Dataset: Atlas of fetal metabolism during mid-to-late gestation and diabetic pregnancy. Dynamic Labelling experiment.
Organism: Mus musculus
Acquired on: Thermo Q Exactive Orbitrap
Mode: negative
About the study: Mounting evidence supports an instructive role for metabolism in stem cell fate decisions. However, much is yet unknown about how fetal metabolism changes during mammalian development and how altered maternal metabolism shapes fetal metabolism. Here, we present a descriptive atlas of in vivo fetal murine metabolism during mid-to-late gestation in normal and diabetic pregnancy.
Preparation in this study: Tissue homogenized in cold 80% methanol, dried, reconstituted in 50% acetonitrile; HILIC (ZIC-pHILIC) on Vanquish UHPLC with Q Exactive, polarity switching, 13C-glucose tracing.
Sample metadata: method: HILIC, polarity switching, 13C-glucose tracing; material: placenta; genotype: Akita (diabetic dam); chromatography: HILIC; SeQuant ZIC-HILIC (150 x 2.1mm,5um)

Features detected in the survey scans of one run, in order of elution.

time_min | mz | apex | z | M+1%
6.28 | 318.9762 | 1.0e5 | - | -
6.28 | 84.0076 | 3.3e4 | - | -
6.32 | 124.0178 | 1.8e5 | - | -
6.32 | 401.8280 | 1.4e5 | - | -
6.32 | 188.9728 | 1.1e5 | - | -
6.32 | 207.9883 | 8.0e4 | - | -
6.32 | 435.1714 | 6.0e4 | - | -
6.32 | 363.8722 | 5.4e4 | - | -
6.32 | 374.2434 | 5.2e4 | - | -
6.32 | 118.9622 | 4.9e4 | - | -
6.37 | 344.9401 | 1.9e5 | - | -
6.37 | 290.9706 | 1.8e5 | - | -
6.37 | 81.9514 | 1.8e5 | - | -
6.37 | 121.9903 | 1.7e5 | - | -
6.37 | 263.9166 | 1.6e5 | - | -
6.37 | 80.9637 | 1.5e5 | - | -
6.37 | 464.8804 | 1.5e5 | - | -
6.37 | 130.0398 | 1.2e5 | - | -
6.37 | 263.9552 | 1.2e5 | - | -
6.37 | 329.0236 | 1.0e5 | - | -
6.37 | 386.9329 | 9.8e4 | - | -
6.37 | 197.9385 | 9.3e4 | - | -
6.37 | 197.9829 | 8.6e4 | - | -
6.37 | 162.9563 | 7.7e4 | - | -
6.42 | 279.9291 | 1.5e5 | - | -
6.42 | 482.8522 | 1.5e5 | - | -
6.42 | 228.0629 | 1.4e5 | - | -
6.42 | 319.8825 | 1.3e5 | - | -
6.42 | 259.9739 | 1.1e5 | - | -
6.42 | 562.8000 | 1.0e5 | - | -
6.42 | 546.8260 | 7.7e4 | - | -
6.42 | 145.0504 | 6.4e4 | - | -
6.42 | 123.9007 | 6.0e4 | - | -
6.46 | 294.0278 | 2.0e5 | - | -
6.46 | 194.9912 | 1.6e5 | - | -
6.46 | 187.0904 | 9.4e4 | - | -
6.46 | 337.9941 | 7.7e4 | - | -
6.46 | 439.8221 | 7.4e4 | - | -
6.46 | 152.0008 | 6.9e4 | - | -
6.46 | 455.7967 | 6.5e4 | - | -
6.46 | 537.7416 | 5.6e4 | - | -
6.52 | 336.8162 | 1.5e5 | - | -
6.52 | 137.0341 | 1.3e5 | - | -
6.52 | 329.9289 | 1.3e5 | - | -
6.52 | 219.0263 | 1.2e5 | - | -
6.52 | 136.0501 | 1.2e5 | - | -
6.52 | 110.0709 | 1.1e5 | - | -
6.52 | 303.8248 | 6.3e4 | - | -
6.52 | 219.8809 | 6.1e4 | - | -
6.52 | 194.0149 | 6.1e4 | - | -
6.52 | 155.0577 | 6.0e4 | - | -
6.52 | 140.9380 | 4.7e4 | - | -
6.52 | 338.8141 | 4.5e4 | - | -
6.52 | 98.9471 | 3.8e4 | - | -
6.52 | 108.0553 | 3.6e4 | - | -
6.52 | 92.0239 | 2.7e4 | - | -
6.52 | 100.9632 | 2.5e4 | - | -
6.52 | 266.0095 | 2.5e4 | - | -
6.57 | 358.7980 | 2.0e5 | - | -
6.57 | 176.0425 | 1.6e5 | - | -
6.57 | 112.9865 | 1.5e5 | - | -
6.57 | 72.9917 | 1.4e5 | - | -
6.57 | 247.9834 | 1.3e5 | - | -
6.57 | 307.1137 | 1.0e5 | - | -
6.57 | 430.7378 | 9.2e4 | - | -
6.57 | 342.8241 | 7.9e4 | - | -
6.57 | 376.7697 | 7.6e4 | - | -
6.57 | 357.7930 | 6.9e4 | - | -
6.57 | 512.6831 | 6.3e4 | - | -
6.57 | 360.7959 | 6.2e4 | - | -
6.57 | 194.9065 | 6.1e4 | - | -
6.57 | 808.1154 | 5.5e4 | - | -
6.57 | 309.1082 | 5.3e4 | - | -
6.57 | 168.9530 | 5.3e4 | - | -
6.57 | 193.0341 | 4.8e4 | - | -
6.57 | 320.8422 | 4.4e4 | - | -
6.57 | 178.9327 | 4.3e4 | - | -
6.57 | 398.7902 | 4.0e4 | - | -
6.57 | 144.9740 | 3.9e4 | - | -
6.57 | 432.7361 | 3.7e4 | - | -
6.57 | 270.8476 | 3.5e4 | - | -
6.57 | 231.0200 | 3.0e4 | - | -
6.57 | 199.9073 | 2.7e4 | - | -
6.57 | 436.7716 | 2.3e4 | - | -
6.63 | 403.5539 | 1.1e5 | 2 | 32
6.63 | 260.8787 | 1.0e5 | - | -
6.63 | 414.7642 | 9.7e4 | - | -
6.63 | 241.0106 | 9.3e4 | - | -
6.63 | 396.1129 | 9.3e4 | - | -
6.63 | 278.8506 | 7.8e4 | - | -
6.63 | 496.7095 | 7.1e4 | - | -
6.63 | 203.9071 | 5.5e4 | - | -
6.63 | 253.0554 | 4.1e4 | - | -
6.63 | 116.9538 | 2.7e4 | - | -
6.63 | 281.2475 | 2.5e4 | - | -
6.63 | 137.9391 | 2.3e4 | - | -
6.63 | 188.9017 | 1.9e4 | - | -
6.68 | 204.9120 | 2.0e5 | - | -
6.68 | 127.0496 | 1.7e5 | - | -
6.68 | 159.0284 | 9.6e4 | - | -
6.68 | 480.7354 | 3.6e4 | - | -
6.68 | 269.8792 | 2.6e4 | - | -
6.74 | 224.9673 | 1.2e5 | - | -
6.74 | 153.0267 | 1.1e5 | - | -
6.74 | 247.0383 | 8.4e4 | - | -
6.74 | 274.1764 | 7.7e4 | - | -
6.74 | 195.0402 | 6.6e4 | - | -
6.74 | 376.0997 | 4.6e4 | - | -
6.74 | 209.0653 | 3.3e4 | - | -
6.74 | 130.0213 | 2.1e4 | - | -
6.79 | 218.0658 | 1.6e5 | - | -
6.79 | 165.0179 | 1.1e5 | - | -
6.79 | 367.0413 | 9.9e4 | - | -
6.79 | 336.1666 | 9.6e4 | - | -
6.79 | 245.0170 | 8.1e4 | - | -
6.79 | 165.9898 | 8.0e4 | - | -
6.79 | 404.9969 | 7.8e4 | - | -
6.79 | 376.8947 | 7.6e4 | - | -
6.79 | 240.9813 | 7.5e4 | - | -
6.79 | 232.0094 | 6.8e4 | - | -
6.79 | 360.9212 | 6.7e4 | - | -
6.79 | 95.0236 | 6.5e4 | - | -
6.79 | 319.0771 | 6.4e4 | - | -
6.79 | 207.0351 | 4.7e4 | - | -
6.79 | 150.0156 | 4.4e4 | - | -
6.79 | 288.9810 | 4.1e4 | - | -
6.79 | 84.0440 | 3.5e4 | - | -
6.79 | 266.9782 | 3.4e4 | - | -
6.79 | 353.0579 | 2.3e4 | - | -
6.79 | 265.1471 | 2.2e4 | - | -
6.84 | 346.0734 | 2.0e5 | - | -
6.84 | 101.0706 | 1.8e5 | - | -
6.84 | 310.1133 | 1.6e5 | - | -
6.84 | 313.1119 | 1.5e5 | - | -
6.84 | 562.0333 | 1.5e5 | - | -
6.84 | 226.0320 | 1.5e5 | - | -
6.84 | 149.0439 | 1.3e5 | - | -
6.84 | 427.1243 | 1.3e5 | - | -
6.84 | 684.0814 | 1.3e5 | 1 | 29
6.84 | 107.0236 | 1.2e5 | - | -
6.84 | 700.0548 | 1.2e5 | - | -
6.84 | 756.0211 | 1.1e5 | - | -
6.84 | 333.0581 | 9.5e4 | - | -
6.84 | 727.0654 | 6.0e4 | - | -
6.84 | 328.1340 | 5.7e4 | - | -
6.84 | 97.0393 | 5.2e4 | - | -
6.84 | 73.5666 | 5.2e4 | - | -
6.84 | 90.0448 | 4.8e4 | - | -
6.84 | 255.0379 | 4.5e4 | - | -
6.84 | 740.0474 | 4.3e4 | - | -
6.84 | 158.9686 | 3.7e4 | - | -
6.84 | 238.1074 | 3.7e4 | - | -
6.84 | 168.9895 | 3.5e4 | - | -
6.84 | 426.1285 | 3.4e4 | - | -
6.84 | 189.0868 | 3.3e4 | - | -
6.84 | 433.1448 | 3.2e4 | - | -
6.84 | 330.1408 | 3.1e4 | - | -
6.84 | 128.9580 | 2.9e4 | - | -
6.84 | 166.0604 | 2.7e4 | - | -
6.84 | 119.9746 | 1.8e4 | - | -
6.84 | 297.2423 | 1.8e4 | - | -
6.90 | 121.0392 | 1.8e5 | - | -
6.90 | 119.0335 | 1.6e5 | - | -
6.90 | 233.9833 | 1.1e5 | - | -
6.90 | 316.1331 | 3.9e4 | - | -
6.90 | 217.1182 | 3.8e4 | - | -
6.90 | 170.9687 | 3.7e4 | - | -
6.90 | 144.0440 | 2.6e4 | - | -
6.95 | 185.0748 | 1.8e5 | - | -
6.95 | 294.0947 | 1.6e5 | - | -
6.95 | 143.0335 | 1.3e5 | - | -
6.95 | 328.0572 | 1.3e5 | - | -
6.95 | 272.0878 | 1.1e5 | - | -
6.95 | 110.0068 | 9.6e4 | - | -
6.95 | 114.0262 | 5.3e4 | - | -
6.95 | 420.1163 | 5.1e4 | - | -
7.00 | 145.0508 | 7.9e4 | - | -
7.00 | 144.0652 | 4.8e4 | - | -
7.00 | 632.2014 | 3.7e4 | - | -
7.05 | 315.0797 | 1.9e5 | - | -
7.05 | 471.1032 | 1.6e5 | - | -
7.05 | 223.9930 | 1.6e5 | - | -
7.05 | 147.0415 | 1.6e5 | - | -
7.05 | 239.9670 | 1.6e5 | - | -
7.05 | 441.1027 | 1.4e5 | - | -
7.05 | 330.0695 | 1.3e5 | - | -
7.05 | 353.0358 | 8.8e4 | - | -
7.05 | 270.9617 | 5.0e4 | - | -
7.10 | 402.1629 | 2.0e5 | - | -
7.10 | 314.0862 | 1.6e5 | - | -
7.10 | 328.1154 | 1.6e5 | - | -
7.10 | 181.0257 | 1.4e5 | - | -
7.10 | 298.1125 | 1.3e5 | - | -
7.10 | 337.0521 | 1.1e5 | - | -
7.10 | 260.0224 | 1.1e5 | - | -
7.10 | 124.9995 | 9.5e4 | - | -
7.10 | 185.0554 | 9.5e4 | - | -
7.10 | 353.0257 | 9.2e4 | - | -
7.10 | 302.0999 | 9.2e4 | - | -
7.10 | 335.0733 | 8.6e4 | - | -
7.10 | 128.0287 | 7.7e4 | - | -
7.10 | 234.9767 | 6.0e4 | - | -
7.10 | 230.0176 | 6.0e4 | - | -
7.10 | 261.0716 | 5.9e4 | - | -
7.10 | 331.1254 | 4.3e4 | - | -
7.10 | 100.0389 | 4.2e4 | - | -
7.10 | 174.9763 | 4.0e4 | - | -
7.10 | 300.0838 | 3.7e4 | - | -
7.10 | 222.9768 | 3.6e4 | - | -
7.10 | 141.0156 | 2.6e4 | - | -
7.15 | 370.1134 | 1.9e5 | 1 | 21
7.15 | 379.1441 | 1.8e5 | - | -
7.15 | 206.9623 | 1.6e5 | - | -
7.15 | 92.0330 | 1.6e5 | - | -
7.15 | 485.1820 | 1.5e5 | - | -
7.15 | 247.0924 | 1.5e5 | - | -
7.15 | 224.9729 | 1.3e5 | - | -
7.15 | 365.1338 | 1.2e5 | - | -
7.15 | 457.1667 | 1.2e5 | - | -
7.15 | 625.1576 | 1.1e5 | - | -
7.15 | 316.1446 | 9.4e4 | - | -
7.15 | 340.0303 | 9.0e4 | - | -
7.15 | 170.9972 | 9.0e4 | - | -
7.15 | 208.0092 | 8.5e4 | - | -
7.15 | 341.1484 | 8.3e4 | - | -
7.15 | 170.0148 | 7.6e4 | - | -
7.15 | 95.0124 | 6.9e4 | - | -
7.15 | 296.0368 | 6.5e4 | - | -
7.15 | 212.0640 | 6.1e4 | - | -
7.15 | 219.0027 | 5.8e4 | - | -
7.15 | 223.9833 | 5.6e4 | - | -
7.15 | 167.0102 | 5.5e4 | - | -
7.15 | 316.1153 | 5.4e4 | - | -
7.15 | 304.1140 | 5.1e4 | - | -
7.15 | 240.0381 | 5.1e4 | - | -
7.15 | 376.1343 | 5.0e4 | - | -
7.15 | 224.0640 | 4.6e4 | - | -
7.15 | 311.0974 | 3.7e4 | - | -
7.15 | 207.0026 | 3.6e4 | - | -
7.15 | 90.0263 | 3.4e4 | - | -
7.15 | 102.0263 | 3.3e4 | - | -
7.15 | 289.9553 | 3.2e4 | - | -
7.15 | 401.0740 | 3.1e4 | - | -
7.15 | 123.0470 | 3.1e4 | - | -
7.15 | 246.9551 | 2.7e4 | - | -
7.15 | 379.0673 | 2.4e4 | - | -
7.20 | 118.0396 | 2.0e5 | - | -
7.20 | 99.0073 | 1.6e5 | - | -
7.20 | 221.0517 | 1.4e5 | - | -
7.20 | 124.0086 | 1.4e5 | - | -
7.20 | 209.0290 | 1.3e5 | - | -
7.20 | 283.0288 | 1.1e5 | - | -
7.20 | 290.1178 | 1.1e5 | - | -
7.20 | 217.0818 | 1.0e5 | - | -
7.20 | 442.1658 | 8.3e4 | - | -
7.20 | 349.1603 | 8.3e4 | - | -
7.20 | 131.0336 | 7.4e4 | - | -
7.20 | 96.9977 | 7.0e4 | - | -
7.20 | 137.9877 | 6.0e4 | - | -
7.20 | 126.0160 | 5.5e4 | - | -
7.20 | 223.0489 | 5.5e4 | - | -
7.20 | 126.0139 | 4.4e4 | - | -
7.20 | 167.0641 | 4.3e4 | - | -
7.20 | 130.9971 | 4.1e4 | - | -
7.20 | 170.1002 | 3.9e4 | - | -
7.20 | 208.9989 | 3.8e4 | - | -
7.20 | 187.0963 | 2.6e4 | - | -
7.20 | 336.0589 | 2.6e4 | - | -
7.20 | 240.1425 | 2.1e4 | - | -
7.20 | 269.2114 | 2.0e4 | - | -
7.25 | 145.0968 | 1.7e5 | - | -
7.25 | 469.0876 | 1.5e5 | - | -
7.25 | 264.1079 | 1.2e5 | - | -
7.25 | 187.1074 | 9.5e4 | - | -
7.25 | 225.0980 | 6.3e4 | - | -
7.25 | 410.0144 | 6.2e4 | - | -
7.25 | 347.0748 | 3.3e4 | - | -
7.25 | 152.9791 | 3.1e4 | - | -
7.25 | 173.0812 | 2.4e4 | - | -
7.30 | 183.0397 | 1.2e5 | - | -
7.30 | 213.0157 | 6.5e4 | - | -
7.30 | 169.0604 | 5.4e4 | - | -
7.30 | 139.0499 | 4.4e4 | - | -
7.30 | 202.1185 | 3.9e4 | - | -
7.30 | 195.0400 | 3.8e4 | - | -
7.30 | 250.0486 | 3.5e4 | - | -
7.30 | 159.0283 | 3.2e4 | - | -
7.36 | 135.0388 | 2.0e5 | - | -
7.36 | 303.0225 | 1.5e5 | - | -
7.36 | 132.0242 | 1.5e5 | - | -
7.36 | 209.9774 | 8.4e4 | - | -
7.36 | 142.0495 | 8.4e4 | - | -
7.36 | 443.1386 | 7.9e4 | - | -
7.36 | 196.0214 | 6.6e4 | - | -
7.36 | 361.0027 | 6.1e4 | - | -
7.36 | 133.0260 | 6.1e4 | - | -
7.36 | 171.9828 | 5.2e4 | - | -
7.36 | 369.0664 | 4.6e4 | - | -
7.36 | 90.0457 | 4.3e4 | - | -
7.36 | 156.0174 | 4.3e4 | - | -
7.36 | 134.9241 | 3.5e4 | - | -
7.36 | 283.1039 | 3.2e4 | - | -
7.36 | 111.0437 | 1.8e4 | - | -
7.41 | 315.0798 | 1.3e5 | - | -
7.41 | 343.0898 | 1.1e5 | - | -
7.41 | 208.0191 | 8.6e4 | - | -
7.41 | 423.0285 | 6.0e4 | - | -
7.41 | 410.0970 | 4.3e4 | - | -
7.41 | 397.1134 | 2.5e4 | - | -
7.41 | 196.9245 | 2.4e4 | - | -
7.41 | 155.1063 | 2.0e4 | - | -
7.41 | 199.0602 | 1.7e4 | - | -
7.41 | 253.0853 | 1.4e4 | - | -
7.46 | 236.0294 | 1.8e5 | - | -
7.46 | 252.0036 | 1.0e5 | - | -
7.46 | 310.9929 | 7.2e4 | - | -
7.46 | 216.0516 | 6.8e4 | - | -
7.46 | 316.0332 | 5.9e4 | - | -
7.46 | 140.0104 | 5.7e4 | - | -
7.46 | 231.0598 | 5.4e4 | - | -
7.46 | 382.0992 | 4.3e4 | - | -
7.46 | 301.9647 | 3.7e4 | - | -
7.46 | 259.0538 | 3.0e4 | - | -
7.46 | 200.9407 | 2.0e4 | - | -
7.46 | 225.0637 | 2.0e4 | - | -
7.46 | 183.9662 | 2.0e4 | - | -
7.46 | 144.1096 | 1.9e4 | - | -
7.46 | 96.9714 | 1.8e4 | - | -
7.51 | 295.0189 | 1.4e5 | - | -
7.51 | 115.0490 | 1.4e5 | - | -
7.51 | 190.0167 | 1.2e5 | - | -
7.51 | 260.0063 | 4.4e4 | - | -
7.51 | 144.0764 | 4.1e4 | - | -
7.51 | 260.8788 | 3.7e4 | - | -
7.51 | 84.0440 | 2.3e4 | - | -
7.51 | 170.0809 | 1.6e4 | - | -
7.56 | 168.0417 | 1.3e5 | - | -
7.56 | 152.0104 | 1.1e5 | - | -
7.56 | 95.9603 | 7.6e4 | - | -
7.56 | 118.9501 | 6.1e4 | - | -
7.56 | 180.9505 | 4.1e4 | - | -
7.56 | 136.9607 | 3.7e4 | - | -
7.56 | 250.0923 | 3.5e4 | - | -
7.56 | 315.0403 | 3.1e4 | - | -
7.56 | 280.0347 | 2.6e4 | - | -
7.56 | 98.9724 | 2.5e4 | - | -
7.56 | 228.0632 | 2.4e4 | - | -
7.56 | 311.9622 | 1.6e4 | - | -
7.56 | 150.0295 | 1.2e4 | - | -
7.62 | 194.0034 | 1.1e5 | - | -
7.62 | 337.0770 | 1.0e5 | - | -
7.62 | 229.0818 | 8.1e4 | - | -
7.62 | 275.9494 | 6.5e4 | - | -
7.62 | 259.9755 | 5.1e4 | - | -
7.62 | 244.0322 | 4.2e4 | - | -
7.62 | 192.9883 | 3.7e4 | - | -
7.62 | 353.0507 | 3.6e4 | - | -
7.62 | 299.9855 | 3.4e4 | - | -
7.62 | 315.9418 | 3.2e4 | - | -
7.62 | 306.0486 | 2.6e4 | - | -
7.62 | 315.9593 | 2.3e4 | - | -
7.68 | 174.0151 | 1.1e5 | - | -
7.68 | 316.1138 | 7.0e4 | - | -
7.68 | 480.1816 | 6.5e4 | - | -
7.68 | 308.0977 | 4.3e4 | - | -
7.68 | 356.1061 | 3.3e4 | - | -
7.68 | 382.5488 | 2.9e4 | - | -
7.73 | 211.0001 | 1.4e5 | - | -
7.73 | 204.9120 | 1.3e5 | - | -
7.73 | 236.0630 | 4.1e4 | - | -
7.73 | 258.0585 | 3.7e4 | - | -
7.73 | 144.9740 | 3.3e4 | - | -
7.73 | 326.8504 | 2.7e4 | - | -
7.73 | 162.0758 | 2.0e4 | - | -
7.73 | 239.0154 | 2.0e4 | - | -
7.73 | 366.8425 | 1.6e4 | - | -
7.78 | 196.0689 | 1.4e5 | - | -
7.78 | 347.9994 | 1.0e5 | - | -
7.78 | 228.9307 | 1.0e5 | - | -
7.78 | 244.9047 | 8.7e4 | - | -
7.78 | 188.9380 | 6.9e4 | - | -
7.78 | 162.9591 | 6.9e4 | - | -
7.78 | 310.8766 | 5.1e4 | - | -
7.78 | 212.0431 | 3.4e4 | - | -
7.78 | 580.0438 | 3.1e4 | - | -
7.78 | 178.9326 | 3.1e4 | - | -
7.78 | 156.9427 | 3.0e4 | - | -
7.78 | 126.0017 | 2.9e4 | - | -
7.78 | 350.8688 | 2.6e4 | - | -
7.78 | 294.9026 | 2.4e4 | - | -
7.78 | 313.0518 | 2.2e4 | - | -
7.78 | 206.9486 | 2.2e4 | - | -
7.78 | 157.0604 | 2.2e4 | - | -
7.78 | 334.8949 | 2.1e4 | - | -
7.78 | 293.8978 | 2.0e4 | - | -
7.78 | 253.9051 | 1.8e4 | - | -
7.78 | 149.0593 | 1.2e4 | - | -
7.84 | 103.0386 | 1.4e5 | - | -
7.84 | 416.0251 | 1.3e5 | - | -
7.84 | 268.0852 | 1.1e5 | - | -
